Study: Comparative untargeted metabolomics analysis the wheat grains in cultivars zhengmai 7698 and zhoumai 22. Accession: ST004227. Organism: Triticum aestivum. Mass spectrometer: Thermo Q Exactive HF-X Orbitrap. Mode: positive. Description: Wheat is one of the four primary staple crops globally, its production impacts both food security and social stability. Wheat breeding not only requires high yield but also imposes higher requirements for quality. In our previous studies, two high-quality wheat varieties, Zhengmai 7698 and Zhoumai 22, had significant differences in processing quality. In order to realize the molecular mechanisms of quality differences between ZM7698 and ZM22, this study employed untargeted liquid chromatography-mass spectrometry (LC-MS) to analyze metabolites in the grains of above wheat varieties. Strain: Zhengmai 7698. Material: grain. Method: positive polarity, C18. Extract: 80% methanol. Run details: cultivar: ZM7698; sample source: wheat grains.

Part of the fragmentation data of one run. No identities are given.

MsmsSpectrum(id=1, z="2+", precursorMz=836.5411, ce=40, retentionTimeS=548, peaks={146.9819: 999, 300.9540: 795, 777.5327: 482, 866.5224: 482, 804.5502: 426, 867.5223: 411, 768.5444: 336, 868.5352: 295, 805.5557: 251, 711.0175: 242, 502.3327: 227, 806.5634: 225, 417.5724: 186, 362.6193: 181, 542.3214: 176, 227.4380: 169, 617.6700: 163, 289.3538: 154})

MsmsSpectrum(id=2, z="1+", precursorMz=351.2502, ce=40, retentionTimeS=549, peaks={319.1942: 999, 337.2046: 779, 351.2542: 278, 56.9655: 169, 320.1976: 126, 338.2082: 94, 90.9770: 70, 110.9755: 48, 282.9029: 34, 128.9862: 33, 71.9526: 32, 239.0954: 22, 97.9670: 17, 171.0329: 15, 72.9599: 15, 218.8683: 14, 220.9343: 13, 84.9597: 12})

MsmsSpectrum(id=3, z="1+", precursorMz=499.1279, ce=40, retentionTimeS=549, peaks={499.1284: 999, 226.9516: 327, 90.9771: 266, 236.1493: 127, 158.9642: 118, 124.9378: 66, 467.3517: 47, 167.9798: 42, 58.0660: 34, 319.1939: 32, 300.9806: 30, 195.0040: 26, 337.2064: 20, 237.1524: 19, 480.3664: 16, 185.9912: 16, 142.9478: 15, 362.9254: 15})

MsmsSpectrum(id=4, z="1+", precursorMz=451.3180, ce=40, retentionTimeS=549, peaks={451.3135: 999, 300.9434: 186, 300.9870: 143, 444.2745: 54, 289.0011: 54, 90.9767: 47, 443.2232: 47, 170.9514: 45, 273.2835: 44})

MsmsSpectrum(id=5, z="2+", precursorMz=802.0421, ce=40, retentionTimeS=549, peaks={502.3295: 999, 802.0414: 418, 319.1941: 298, 124.9999: 297, 163.0156: 284, 1100.7545: 262, 661.4230: 209, 503.3325: 205, 661.9253: 200, 337.2045: 200, 1101.7587: 187, 662.4281: 187, 300.9528: 174, 1102.7720: 156, 184.0734: 153, 504.3439: 147, 820.5160: 140, 521.3015: 123})

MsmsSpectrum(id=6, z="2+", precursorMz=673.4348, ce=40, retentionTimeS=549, peaks={104.1073: 999, 542.3184: 723, 146.9817: 550, 804.5519: 532, 483.2445: 484, 262.0818: 464, 502.3277: 287, 203.0082: 260, 805.5494: 252, 184.0740: 207, 300.9851: 189, 221.6686: 178, 300.9378: 177, 621.4847: 170, 125.0000: 169, 95.0858: 162, 221.6475: 158, 745.4778: 156})

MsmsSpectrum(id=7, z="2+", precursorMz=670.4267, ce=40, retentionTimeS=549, peaks={104.1073: 999, 670.4274: 640, 502.3293: 420, 319.1941: 172, 337.2047: 158, 124.9998: 132, 530.3063: 131, 163.0156: 125, 1236.7510: 119, 180.9575: 113, 838.5280: 107, 473.1971: 91, 198.9677: 85, 184.0735: 82, 503.3329: 80, 1237.7466: 68, 530.8102: 67, 300.9737: 59})

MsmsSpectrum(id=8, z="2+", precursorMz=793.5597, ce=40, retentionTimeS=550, peaks={198.9742: 999, 213.9221: 891, 502.3311: 499, 457.2316: 464, 484.3234: 326, 195.0031: 259, 337.2746: 244, 300.9584: 241, 439.2220: 191, 804.5499: 167, 176.9931: 164, 125.0001: 128, 184.0736: 117, 775.4927: 114, 503.3305: 102, 805.5598: 101, 146.9820: 101, 782.5793: 97})

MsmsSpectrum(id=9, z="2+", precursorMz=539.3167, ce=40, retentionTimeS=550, peaks={539.3168: 999, 104.1073: 496, 86.0970: 85, 319.1944: 42, 509.7760: 38, 184.0737: 37, 502.3289: 35, 180.9574: 30, 473.1980: 27, 974.5168: 26, 337.2058: 25, 124.9999: 24, 213.5867: 21, 162.9467: 20, 136.9314: 17, 510.2780: 15, 105.1105: 15, 198.9681: 14})

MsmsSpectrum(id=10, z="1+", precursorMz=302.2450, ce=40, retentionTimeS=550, peaks={302.2453: 999, 300.9481: 26, 300.9918: 11, 302.1424: 10, 302.1591: 6})

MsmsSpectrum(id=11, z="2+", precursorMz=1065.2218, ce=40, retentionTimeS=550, peaks={216.7221: 999, 146.9823: 659, 544.3314: 658, 543.3286: 642, 542.3213: 580, 804.5524: 457, 484.2503: 392, 485.2516: 335, 300.9677: 306, 545.3261: 298, 806.5631: 230, 893.4029: 228, 805.5493: 225, 483.2485: 213, 361.5765: 133, 395.8389: 127, 325.9511: 118, 148.4636: 116})

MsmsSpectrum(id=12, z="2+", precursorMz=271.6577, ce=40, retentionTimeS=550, peaks={149.5488: 999, 104.1074: 494, 271.6589: 322, 140.5434: 214, 150.0497: 174, 156.5567: 156, 240.0995: 147, 280.0798: 142, 81.0704: 137, 214.1097: 125, 67.0550: 124, 158.5543: 114, 95.0860: 112, 86.0970: 106, 135.0030: 96, 321.2276: 93, 121.5358: 92, 130.5410: 88})

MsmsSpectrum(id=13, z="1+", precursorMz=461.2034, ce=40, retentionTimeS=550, peaks={461.2036: 999, 124.9376: 77, 180.9642: 13, 216.9750: 12, 198.9748: 7, 300.9588: 5})

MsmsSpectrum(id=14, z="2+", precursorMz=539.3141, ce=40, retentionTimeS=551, peaks={539.3159: 999, 104.1073: 868, 86.0970: 154, 509.7761: 78, 319.1946: 72, 502.3304: 71, 184.0737: 61, 473.1981: 51, 337.2053: 46, 180.9575: 45, 974.5210: 38, 125.0001: 32, 162.9469: 30, 105.1109: 29, 510.2787: 28, 198.9681: 27, 136.9312: 25, 558.2903: 23})

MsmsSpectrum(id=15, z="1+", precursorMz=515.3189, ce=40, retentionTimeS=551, peaks={515.3186: 999, 104.1070: 20, 203.0530: 12, 457.2322: 9, 300.9598: 8, 198.9745: 8, 259.0800: 7, 362.2382: 7, 154.9416: 7, 501.3234: 6, 136.9307: 6, 185.0420: 6, 215.9145: 5, 458.6529: 5})

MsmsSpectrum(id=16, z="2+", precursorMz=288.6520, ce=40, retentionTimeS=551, peaks={90.9771: 999, 220.9347: 729, 104.1073: 117, 184.0736: 107, 272.1599: 77, 240.0997: 65, 149.5486: 57, 150.0496: 52, 272.6587: 52, 86.0970: 46, 257.0628: 44, 81.0704: 43, 150.5469: 42, 300.9535: 39, 125.0003: 28, 67.0548: 27, 95.0859: 26, 281.1664: 19})

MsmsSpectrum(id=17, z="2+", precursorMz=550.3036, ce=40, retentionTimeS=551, peaks={104.1073: 999, 893.4020: 217, 319.1943: 153, 203.0080: 120, 86.0970: 116, 337.2048: 94, 894.4047: 70, 262.0817: 62, 601.1613: 52, 502.3296: 49, 996.5035: 39, 180.9576: 35, 558.2864: 33, 300.9639: 32, 105.1109: 31, 557.1356: 30, 146.9817: 29, 382.1706: 27})

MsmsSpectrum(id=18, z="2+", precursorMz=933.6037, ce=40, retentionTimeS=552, peaks={213.5150: 999, 542.3209: 655, 804.5551: 452, 483.2487: 329, 146.9816: 322, 300.9482: 197, 543.3235: 189, 866.5153: 182, 805.5543: 114, 300.9903: 102, 745.4754: 87, 502.3270: 77, 213.4901: 77, 806.5576: 73, 337.2740: 68, 1324.8684: 65, 985.4295: 60, 929.5525: 59})

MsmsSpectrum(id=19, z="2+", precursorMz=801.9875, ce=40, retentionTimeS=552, peaks={300.9766: 999, 542.3220: 905, 502.3295: 847, 483.2484: 308, 503.3306: 290, 146.9816: 284, 1102.7611: 260, 662.4271: 253, 543.3293: 243, 124.9997: 225, 661.9285: 224, 319.1944: 213, 504.3428: 212, 715.9799: 211, 300.9348: 207, 163.0156: 207, 716.1215: 196, 184.0735: 194})

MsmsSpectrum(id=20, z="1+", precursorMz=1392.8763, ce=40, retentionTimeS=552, peaks={805.5552: 999, 1324.8894: 784, 146.9818: 686, 804.5515: 674, 104.1074: 604, 542.3218: 568, 543.3251: 263, 483.2485: 239, 300.9719: 192, 806.5641: 157, 1325.8943: 140, 746.4790: 127, 484.2502: 101, 745.4818: 90, 1243.7744: 83, 622.4919: 60, 621.4835: 47, 1289.7494: 44})

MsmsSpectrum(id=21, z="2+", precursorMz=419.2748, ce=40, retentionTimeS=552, peaks={279.6468: 999, 280.1485: 264, 157.5375: 222, 148.5321: 158, 129.5244: 157, 184.0734: 149, 104.1073: 112, 319.1944: 84, 112.9912: 70, 86.0970: 65, 138.5295: 62, 240.0994: 57, 270.6418: 56, 337.2051: 45, 124.9998: 31, 131.0014: 31, 210.9681: 29, 164.5453: 28})

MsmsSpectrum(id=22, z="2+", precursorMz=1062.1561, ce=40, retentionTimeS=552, peaks={542.3211: 999, 483.2478: 557, 543.3251: 196, 146.9816: 169, 484.2521: 83, 337.2738: 71, 300.9597: 65, 534.3553: 20, 715.3318: 20, 439.2228: 15, 623.4395: 14, 338.2776: 13})

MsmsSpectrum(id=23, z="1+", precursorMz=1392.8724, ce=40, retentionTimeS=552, peaks={805.5546: 999, 1324.8893: 879, 104.1073: 715, 146.9818: 715, 542.3216: 648, 804.5496: 635, 543.3259: 293, 483.2481: 236, 806.5645: 163, 1325.8905: 156, 746.4827: 152, 484.2489: 143, 300.9601: 128, 745.4722: 112, 1243.7643: 69, 621.4805: 65, 1289.7430: 56, 105.1105: 50})

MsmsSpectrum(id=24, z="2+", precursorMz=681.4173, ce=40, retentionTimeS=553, peaks={629.8694: 999, 630.3701: 762, 104.1074: 571, 502.3305: 392, 203.0081: 294, 1236.7490: 273, 262.0815: 246, 473.1996: 232, 319.1948: 216, 337.2064: 196, 1237.7480: 184, 757.4149: 151, 630.8692: 126, 184.0732: 121, 300.9680: 107, 146.9814: 106, 124.9994: 95, 136.9308: 88})

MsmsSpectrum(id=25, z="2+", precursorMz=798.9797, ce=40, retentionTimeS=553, peaks={519.2935: 999, 521.3091: 701, 184.0735: 388, 539.3148: 370, 798.9822: 321, 300.9665: 194, 539.8133: 186, 243.0836: 154, 1493.8529: 153, 1494.8461: 147, 974.5167: 133, 125.0001: 133, 473.1968: 127, 502.3306: 109, 319.1950: 107, 335.2582: 100, 337.2053: 98, 198.0895: 97})

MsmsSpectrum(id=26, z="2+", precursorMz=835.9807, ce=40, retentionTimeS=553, peaks={300.9741: 999, 542.3193: 805, 483.2498: 530, 146.9814: 506, 777.5397: 246, 711.0136: 225, 804.5430: 221, 866.5270: 207, 710.8787: 182, 867.5190: 175, 1061.6462: 170, 868.5309: 158, 1062.6605: 158, 543.3258: 150, 484.2517: 140, 809.0150: 115, 184.0724: 113, 242.3104: 112})

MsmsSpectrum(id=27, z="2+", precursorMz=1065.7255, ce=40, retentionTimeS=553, peaks={300.9602: 999, 710.1905: 337, 806.5631: 260, 543.3254: 252, 894.4012: 242, 146.9817: 237, 483.2449: 235, 544.3273: 226, 542.3171: 203, 804.5493: 196, 962.3921: 186, 484.2471: 159, 1393.4137: 116, 545.3291: 107, 485.2582: 105, 546.0433: 98})

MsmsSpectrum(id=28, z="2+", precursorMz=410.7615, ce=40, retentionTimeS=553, peaks={319.1944: 999, 502.3292: 689, 337.2050: 632, 86.0970: 431, 271.6583: 175, 320.1978: 173, 149.5490: 173, 503.3326: 166, 163.0155: 152, 125.0000: 145, 83.0861: 120, 338.2087: 105, 104.1074: 90, 81.0705: 89, 184.0735: 80, 69.0706: 75, 67.0549: 74, 71.0736: 71})

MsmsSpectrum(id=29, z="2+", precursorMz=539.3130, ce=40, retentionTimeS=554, peaks={104.1073: 999, 539.3140: 733, 86.0970: 201, 319.1947: 89, 184.0735: 84, 509.7764: 77, 502.3295: 72, 180.9575: 64, 337.2054: 57, 473.1974: 54, 974.5229: 48, 124.9998: 45, 162.9469: 35, 105.1108: 32, 136.9311: 32, 510.2777: 31, 198.9685: 30, 300.9597: 28})

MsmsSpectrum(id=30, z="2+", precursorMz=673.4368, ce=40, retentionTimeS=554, peaks={104.1074: 999, 213.9069: 647, 542.3225: 594, 804.5526: 540, 483.2486: 428, 146.9818: 419, 203.0081: 307, 673.4332: 276, 745.4751: 242, 262.0823: 223, 502.3241: 174, 805.5569: 164, 300.9721: 160, 621.4848: 159, 184.0744: 123, 543.3219: 122, 125.0001: 117, 95.0861: 101})

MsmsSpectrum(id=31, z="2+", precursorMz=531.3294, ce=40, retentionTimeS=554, peaks={104.1074: 999, 86.0970: 279, 502.3315: 171, 213.4545: 143, 195.0036: 90, 184.0736: 61, 124.9999: 60, 204.0633: 60, 542.3100: 56, 522.8210: 52, 300.9646: 51, 522.3206: 49, 262.9558: 44, 486.2826: 42, 501.7881: 41, 240.0988: 39, 95.0861: 37, 81.0703: 37})

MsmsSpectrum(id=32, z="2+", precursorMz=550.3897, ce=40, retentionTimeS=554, peaks={104.1072: 999, 319.1943: 407, 502.3291: 273, 337.2048: 265, 893.4004: 208, 86.0969: 202, 203.0081: 128, 894.4044: 71, 262.0813: 68, 601.1617: 52, 320.1982: 49, 503.3325: 47, 410.7618: 42, 163.0155: 41, 180.9572: 39, 125.0000: 36, 198.9681: 35, 557.1353: 34})

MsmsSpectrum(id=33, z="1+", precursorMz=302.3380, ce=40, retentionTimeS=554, peaks={214.2597: 999, 214.2333: 359})

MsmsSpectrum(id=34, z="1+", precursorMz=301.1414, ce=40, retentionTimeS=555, peaks={301.1409: 999, 160.1111: 24, 162.1069: 14, 245.0776: 13, 169.1168: 13, 171.1126: 12, 55.0550: 11, 161.1079: 10, 170.1164: 9, 85.9218: 8, 67.0547: 8, 66.0679: 7})

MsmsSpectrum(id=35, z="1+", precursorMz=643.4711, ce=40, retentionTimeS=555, peaks={364.2154: 999, 336.2206: 729, 318.2104: 405, 84.9603: 124, 316.1937: 107, 214.2719: 104, 334.2051: 94, 365.2192: 58, 463.2079: 48, 300.9581: 41, 238.1126: 37, 337.2243: 34, 286.9893: 33, 462.2092: 27, 56.9655: 27, 461.2047: 25, 128.0019: 24, 332.1897: 24})

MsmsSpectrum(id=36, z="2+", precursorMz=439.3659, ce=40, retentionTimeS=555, peaks={299.2368: 999, 168.6142: 712, 159.6089: 559, 299.7386: 461, 169.1159: 148, 160.1106: 107, 175.6221: 86, 300.2403: 77, 213.5161: 58, 177.6196: 39, 180.1220: 29, 140.5831: 22, 126.5676: 20, 240.1266: 18, 319.7502: 17, 69.0707: 16, 176.1237: 16, 169.6162: 13})

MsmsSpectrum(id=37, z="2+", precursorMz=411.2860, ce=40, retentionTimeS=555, peaks={319.1944: 999, 502.3292: 648, 337.2049: 599, 86.0970: 444, 83.0861: 209, 503.3329: 200, 320.1977: 195, 125.0000: 161, 149.5491: 152, 271.6584: 150, 163.0156: 149, 338.2085: 131, 504.3426: 114, 339.2203: 105, 97.0652: 100, 109.0651: 99, 81.0705: 96, 69.0705: 93})

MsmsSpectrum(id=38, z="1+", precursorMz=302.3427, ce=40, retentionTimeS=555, peaks={215.3381: 999, 215.3115: 779})

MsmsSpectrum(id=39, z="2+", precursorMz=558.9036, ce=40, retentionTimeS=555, peaks={280.2634: 999, 263.2371: 992, 256.2634: 655, 279.6472: 596, 245.2266: 436, 95.0860: 407, 81.0704: 319, 104.1073: 317, 109.1014: 277, 83.0861: 241, 97.1016: 198, 216.5796: 152, 123.1169: 147, 148.5320: 131, 88.0765: 127, 319.1951: 119, 133.1011: 111, 121.1013: 110})

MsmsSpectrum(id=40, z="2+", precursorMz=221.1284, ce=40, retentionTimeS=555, peaks={221.1285: 999, 95.0859: 436, 81.0704: 376, 109.1014: 260, 58.0658: 222, 90.9771: 207, 67.0549: 175, 123.1170: 110, 203.1794: 83, 121.1013: 81, 214.3528: 51, 93.0704: 50, 137.1325: 45, 69.0705: 43, 107.0858: 41, 147.1170: 39, 133.1012: 38, 79.0548: 37})

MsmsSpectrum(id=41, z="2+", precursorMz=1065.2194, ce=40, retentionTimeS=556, peaks={300.9867: 999, 216.0771: 831, 300.9354: 758, 543.3232: 730, 216.0972: 662, 542.3186: 594, 804.5535: 449, 216.0586: 373, 544.3285: 345, 146.9819: 332, 484.2484: 318, 534.5104: 311, 485.2571: 301, 711.3901: 300, 483.2439: 254, 1062.6490: 243, 337.9010: 233, 711.2443: 229})

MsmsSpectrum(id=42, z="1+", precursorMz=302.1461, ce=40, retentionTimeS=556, peaks={217.1431: 999})

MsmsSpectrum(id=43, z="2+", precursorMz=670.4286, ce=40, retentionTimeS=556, peaks={104.1073: 999, 670.4277: 589, 502.3297: 415, 319.1944: 205, 530.3076: 157, 337.2049: 142, 124.9999: 132, 1236.7496: 120, 163.0154: 116, 180.9573: 99, 300.9720: 91, 184.0735: 88, 503.3315: 80, 838.5278: 75, 198.9678: 75, 473.1986: 72, 530.8102: 63, 956.5095: 58})

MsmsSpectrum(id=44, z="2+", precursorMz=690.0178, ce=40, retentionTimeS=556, peaks={319.1948: 999, 502.3289: 851, 337.2048: 730, 410.7623: 275, 300.9699: 271, 503.3312: 152, 338.2077: 127, 124.9999: 123, 163.0152: 123, 320.1975: 113, 351.2202: 101, 184.0737: 86, 443.2516: 80, 104.1074: 73, 710.3701: 59, 548.4695: 59, 710.2499: 59, 504.3378: 51})

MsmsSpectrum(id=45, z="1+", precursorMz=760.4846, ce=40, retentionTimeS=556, peaks={184.0733: 999, 86.0969: 212, 125.0000: 176, 60.0815: 38, 98.9846: 20, 71.0736: 19, 167.9793: 16, 185.0768: 15, 124.9377: 14, 104.1073: 13, 300.9734: 12})

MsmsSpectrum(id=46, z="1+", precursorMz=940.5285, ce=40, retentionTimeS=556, peaks={804.5458: 999, 300.9445: 863, 300.9876: 625, 146.9819: 500, 745.4755: 420, 710.3394: 393, 86.0965: 288, 633.8037: 233, 710.2156: 226, 364.4200: 213, 599.4979: 208, 628.1556: 206, 456.3224: 206, 84.8934: 200, 361.4072: 199, 728.1718: 196, 86.9619: 187})

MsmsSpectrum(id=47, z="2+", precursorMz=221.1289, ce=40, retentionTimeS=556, peaks={221.1287: 999, 95.0860: 550, 81.0705: 474, 109.1015: 330, 67.0549: 237, 58.0659: 229, 90.9771: 218, 123.1171: 144, 121.1013: 107, 203.1797: 99, 93.0703: 65, 137.1326: 59, 147.1170: 57, 107.0859: 56, 69.0706: 53, 79.0548: 47, 83.0861: 46, 135.1170: 44})

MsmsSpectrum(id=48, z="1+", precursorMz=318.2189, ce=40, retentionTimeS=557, peaks={316.1949: 999, 56.9655: 733, 128.0020: 716, 109.9916: 708, 238.1114: 517, 96.9839: 434, 252.1272: 362, 240.1270: 331, 184.0644: 312, 170.0488: 240, 142.0177: 238, 114.9943: 224, 146.0123: 208, 314.1788: 178, 71.9525: 162, 266.1418: 154, 141.0226: 130, 220.1015: 113})

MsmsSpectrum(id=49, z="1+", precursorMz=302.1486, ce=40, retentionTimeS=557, peaks={302.2452: 999, 300.9710: 16})

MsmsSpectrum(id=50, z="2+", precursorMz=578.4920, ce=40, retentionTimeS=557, peaks={299.2368: 999, 168.6142: 532, 159.6089: 436, 299.7388: 234, 438.8651: 234, 439.3664: 102, 175.6221: 73, 169.1159: 59, 160.1107: 49, 177.6195: 31, 81.0705: 22, 95.0862: 21, 319.7509: 18, 337.2726: 17, 180.1226: 17, 155.0104: 16, 336.2220: 14, 300.2397: 14})

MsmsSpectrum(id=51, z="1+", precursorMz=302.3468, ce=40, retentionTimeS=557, peaks={213.5441: 999, 213.5702: 914})

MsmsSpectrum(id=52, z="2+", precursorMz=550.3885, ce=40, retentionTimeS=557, peaks={319.1944: 999, 502.3289: 874, 337.2049: 742, 104.1073: 478, 86.0969: 360, 503.3324: 153, 410.7618: 148, 163.0156: 124, 125.0000: 112, 320.1982: 103, 893.4008: 98, 338.2085: 87, 351.2209: 77, 203.0080: 69, 411.2828: 64, 443.2557: 51, 184.0735: 49, 180.9573: 42})

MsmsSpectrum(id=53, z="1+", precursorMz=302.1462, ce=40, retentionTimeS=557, peaks={213.7982: 999, 213.8241: 896})

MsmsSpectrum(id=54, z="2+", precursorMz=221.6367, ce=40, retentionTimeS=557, peaks={95.0860: 999, 81.0704: 848, 109.1015: 550, 67.0549: 428, 58.0659: 309, 123.1170: 238, 90.9772: 211, 203.1796: 186, 121.1013: 185, 69.0706: 107, 93.0703: 105, 137.1325: 104, 107.0860: 100, 79.0549: 91, 147.1168: 86, 135.1168: 79, 133.1011: 76, 55.0550: 72})

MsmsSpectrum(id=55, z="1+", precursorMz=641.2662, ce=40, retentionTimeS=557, peaks={461.2039: 999, 286.9905: 607, 641.2667: 312, 124.9375: 85, 462.2075: 73, 300.9474: 30, 268.9813: 26, 142.9479: 17, 300.9895: 16, 287.9924: 12, 86.0972: 12})

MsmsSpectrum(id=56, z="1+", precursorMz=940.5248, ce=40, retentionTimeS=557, peaks={300.9696: 999, 804.5463: 942, 146.9820: 649, 86.0968: 607, 745.4706: 462, 300.9133: 307, 547.0941: 262, 202.9307: 242, 205.9805: 236, 732.2632: 233, 190.2178: 224, 398.2320: 210, 78.9409: 193, 216.8020: 191, 152.9614: 184})

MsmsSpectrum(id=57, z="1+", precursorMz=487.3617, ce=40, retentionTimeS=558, peaks={487.3602: 999, 473.1968: 32, 90.9771: 23, 136.9310: 18, 455.1873: 16, 154.9414: 16, 300.9750: 12, 350.8914: 11, 305.1568: 11, 210.9685: 9, 288.9218: 9, 172.9527: 8, 220.9349: 7, 337.2049: 6, 228.9792: 6})

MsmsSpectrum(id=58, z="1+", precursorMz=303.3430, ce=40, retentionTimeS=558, peaks={216.1070: 999, 300.9822: 208, 300.9476: 161})

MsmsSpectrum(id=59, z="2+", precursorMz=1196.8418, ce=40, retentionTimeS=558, peaks={300.9771: 999, 804.5529: 590, 806.5625: 299, 709.9816: 287, 373.4875: 252, 193.1299: 176})

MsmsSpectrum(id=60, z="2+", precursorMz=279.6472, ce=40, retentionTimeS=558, peaks={263.2370: 999, 245.2266: 568, 95.0860: 505, 81.0705: 470, 69.0705: 414, 83.0861: 392, 109.1014: 332, 55.0550: 272, 97.1017: 267, 67.0549: 242, 123.1170: 191, 114.0917: 146, 121.1016: 145, 149.1326: 143, 135.1167: 128, 147.1168: 123, 133.1013: 114, 57.0707: 114})

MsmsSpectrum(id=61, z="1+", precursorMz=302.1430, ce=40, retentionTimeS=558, peaks={215.7859: 999})

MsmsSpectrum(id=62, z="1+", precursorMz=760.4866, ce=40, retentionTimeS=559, peaks={184.0730: 999, 86.0968: 215, 124.9998: 172, 60.0815: 38, 167.9796: 25, 185.0771: 22, 71.0736: 20, 124.9375: 20, 98.9844: 19, 104.1073: 14})

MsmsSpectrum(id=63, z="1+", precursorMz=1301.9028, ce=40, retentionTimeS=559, peaks={184.0733: 999, 782.5687: 259, 124.9999: 219, 520.3398: 185, 104.1073: 147, 1301.9022: 83, 98.9845: 45, 783.5723: 21, 502.3285: 16})

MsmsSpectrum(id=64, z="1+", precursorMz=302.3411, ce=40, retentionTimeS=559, peaks={213.8260: 999, 213.8524: 878})

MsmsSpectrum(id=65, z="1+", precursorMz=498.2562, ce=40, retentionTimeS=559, peaks={437.2038: 999, 498.2565: 907, 167.9798: 366, 124.9376: 308, 184.0735: 180, 185.0770: 78, 62.9825: 77, 226.9514: 64, 186.0781: 61, 90.9771: 55, 438.2077: 53, 185.9905: 50, 86.0969: 43, 124.9999: 34, 142.9481: 34, 158.9644: 28, 198.9744: 14, 455.2150: 14})

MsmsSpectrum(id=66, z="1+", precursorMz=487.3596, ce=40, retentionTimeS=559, peaks={487.3604: 999, 473.1985: 25, 90.9771: 20, 154.9421: 16, 455.1857: 15, 136.9312: 15, 300.9595: 11, 350.8926: 11, 288.9242: 9, 210.9685: 8, 305.1572: 8, 172.9529: 7, 228.9784: 7, 220.9347: 6})

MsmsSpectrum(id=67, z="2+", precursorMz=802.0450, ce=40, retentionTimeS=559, peaks={502.3303: 999, 521.2991: 372, 802.0351: 343, 184.0734: 267, 319.1950: 261, 661.4231: 233, 124.9999: 230, 520.2984: 226, 503.3345: 223, 163.0156: 218, 337.2048: 207, 1100.7565: 188, 1102.7668: 166, 522.3096: 162, 820.5179: 148, 1101.7581: 142, 523.3179: 142, 662.4310: 141})

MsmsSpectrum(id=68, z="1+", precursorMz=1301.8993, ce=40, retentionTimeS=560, peaks={184.0732: 999, 782.5682: 260, 124.9999: 197, 520.3395: 192, 104.1073: 152, 1301.9009: 85, 98.9846: 43, 783.5730: 26, 215.7925: 17, 502.3289: 16, 185.0769: 13, 806.5633: 11, 521.3427: 10})

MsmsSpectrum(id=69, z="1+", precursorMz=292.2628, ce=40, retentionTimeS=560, peaks={292.2636: 999, 81.0705: 859, 95.0860: 782, 275.2372: 664, 67.0549: 557, 109.1016: 438, 123.1170: 289, 93.0704: 214, 107.0859: 206, 121.1013: 184, 257.2267: 174, 137.1327: 162, 69.0706: 146, 135.1167: 145, 55.0550: 126, 79.0548: 124, 218.1078: 106, 149.1326: 104})

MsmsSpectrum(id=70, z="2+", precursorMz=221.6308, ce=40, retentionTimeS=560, peaks={95.0860: 999, 81.0704: 844, 109.1015: 602, 67.0549: 448, 58.0659: 253, 123.1170: 253, 90.9771: 164, 203.1796: 155, 121.1014: 154, 93.0703: 112, 69.0705: 111, 79.0548: 107, 107.0859: 101, 137.1324: 96, 300.9678: 90, 133.1013: 81, 147.1169: 81, 135.1171: 80})

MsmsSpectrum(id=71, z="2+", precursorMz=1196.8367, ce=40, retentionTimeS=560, peaks={300.9853: 999, 300.9245: 745, 804.5546: 528, 221.6563: 484, 1530.7023: 391, 221.6765: 387, 573.7474: 268, 900.6573: 266, 844.3603: 264, 407.5949: 249, 165.5806: 248, 712.4188: 234})

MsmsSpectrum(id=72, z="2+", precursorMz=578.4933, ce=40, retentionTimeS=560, peaks={299.2368: 999, 168.6142: 503, 159.6089: 439, 299.7386: 252, 438.8649: 195, 439.3666: 82, 160.1106: 61, 169.1158: 55, 175.6219: 45, 177.6194: 37, 300.9684: 23, 240.1270: 18, 180.1218: 17, 140.5827: 14, 95.0858: 12, 336.2214: 11, 300.2393: 10})

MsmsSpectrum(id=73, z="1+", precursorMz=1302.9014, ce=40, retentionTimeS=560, peaks={184.0734: 999, 125.0000: 219, 783.5726: 173, 104.1074: 149, 520.3396: 137, 782.5688: 110, 1302.9075: 93, 185.0770: 77, 521.3434: 74, 98.9846: 41, 784.5803: 26, 300.9426: 15, 300.9861: 15, 105.1110: 12, 502.3292: 10})

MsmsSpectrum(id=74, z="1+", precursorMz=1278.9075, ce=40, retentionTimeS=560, peaks={184.0733: 999, 124.9999: 192, 783.5725: 134, 1278.9077: 79, 496.3400: 77, 185.0771: 73, 782.5681: 69, 98.9846: 44, 497.3441: 37, 104.1073: 31, 784.5828: 29, 804.5502: 17})
